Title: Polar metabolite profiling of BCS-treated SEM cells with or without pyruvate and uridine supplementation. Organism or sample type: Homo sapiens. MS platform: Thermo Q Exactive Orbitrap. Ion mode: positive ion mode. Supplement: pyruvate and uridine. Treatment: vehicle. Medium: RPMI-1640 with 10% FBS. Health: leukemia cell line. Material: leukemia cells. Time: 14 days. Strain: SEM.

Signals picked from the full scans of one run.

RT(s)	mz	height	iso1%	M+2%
177	280.099	4.7e4	-	-
177	126.055	4.2e4	-	-
177	213.112	4.0e4	-	-
179	103.955	1.0e5	-	-
179	134.081	8.5e4	-	-
179	89.071	6.8e4	-	-
179	99.055	4.6e4	-	-
179	278.073	4.5e4	-	-
179	115.050	3.9e4	-	-
180	83.060	5.1e5	-	-
180	256.092	3.0e5	14	-
180	253.104	2.4e5	-	-
180	233.914	1.8e5	-	-
180	235.912	1.5e5	-	-
180	90.091	1.2e5	-	-
180	218.080	6.3e4	-	-
180	79.021	5.1e4	-	-
180	114.055	4.2e4	-	-
180	253.179	4.2e4	-	-
182	248.077	5.8e5	11	-
182	158.117	5.7e5	10	-
182	355.061	1.7e5	-	-
182	355.979	6.8e4	-	-
182	180.065	5.3e4	-	-
182	144.065	5.3e4	-	-
182	157.097	4.5e4	-	-
182	131.118	4.4e4	-	-
182	162.008	4.3e4	-	-
182	184.096	4.0e4	-	-
182	121.966	4.0e4	-	-
183	290.086	2.4e5	-	-
183	475.072	1.5e5	-	-
183	200.055	1.3e5	-	-
183	154.044	9.8e4	-	-
183	90.055	8.9e4	-	-
183	306.080	5.0e4	-	-
183	353.934	4.8e4	-	-
183	365.204	4.7e4	-	-
183	212.128	4.3e4	-	-
183	225.123	4.1e4	-	-
185	271.092	1.1e5	-	-
185	537.019	7.3e4	-	-
185	504.886	6.6e4	-	-
185	168.065	4.4e4	-	-
186	156.065	4.6e5	-	-
186	203.175	1.6e5	-	-
186	693.985	4.8e4	-	-
188	288.106	5.1e4	-	-
188	684.194	4.8e4	-	-
188	173.164	4.1e4	-	-
189	232.117	1.8e5	-	-
189	761.983	1.4e5	31	-
189	216.050	9.4e4	-	-
189	304.083	8.3e4	-	-
189	138.055	6.9e4	-	-
189	169.133	6.4e4	-	-
189	204.086	5.3e4	-	-
189	171.101	4.8e4	-	-
191	167.092	1.8e5	-	-
191	190.107	1.5e5	-	-
191	455.176	1.4e5	-	-
191	120.065	1.3e5	-	-
191	631.023	9.2e4	-	-
191	307.215	6.6e4	-	-
191	270.115	5.9e4	-	-
191	159.076	5.8e4	-	-
192	192.086	1.5e5	-	-
192	166.086	1.1e5	-	-
192	472.913	6.8e4	-	-
192	399.062	5.9e4	-	-
192	297.133	5.8e4	-	-
192	173.092	5.2e4	-	-
194	247.166	3.1e5	-	-
194	246.169	2.3e5	-	-
194	124.112	1.6e5	-	-
194	188.091	7.6e4	-	-
194	242.222	6.0e4	-	-
194	96.044	5.5e4	-	-
194	142.061	5.4e4	-	-
194	200.091	5.1e4	-	-
194	506.255	4.7e4	-	-
194	158.081	4.6e4	-	-
194	626.008	4.2e4	-	-
194	213.148	4.2e4	-	-
195	104.070	4.7e5	-	-
195	313.102	1.8e5	-	-
195	97.076	1.3e5	-	-
195	136.087	1.1e5	-	-
195	263.095	7.1e4	-	-
195	215.138	7.1e4	-	-
195	135.080	5.3e4	-	-
197	188.128	3.7e5	11	-
197	142.122	3.4e5	-	-
197	250.093	2.3e5	-	-
197	243.111	1.3e5	-	-
197	594.039	1.2e5	-	-
197	125.096	8.6e4	-	-
197	155.056	5.9e4	-	-
197	286.127	5.7e4	-	-
197	256.154	5.4e4	-	-
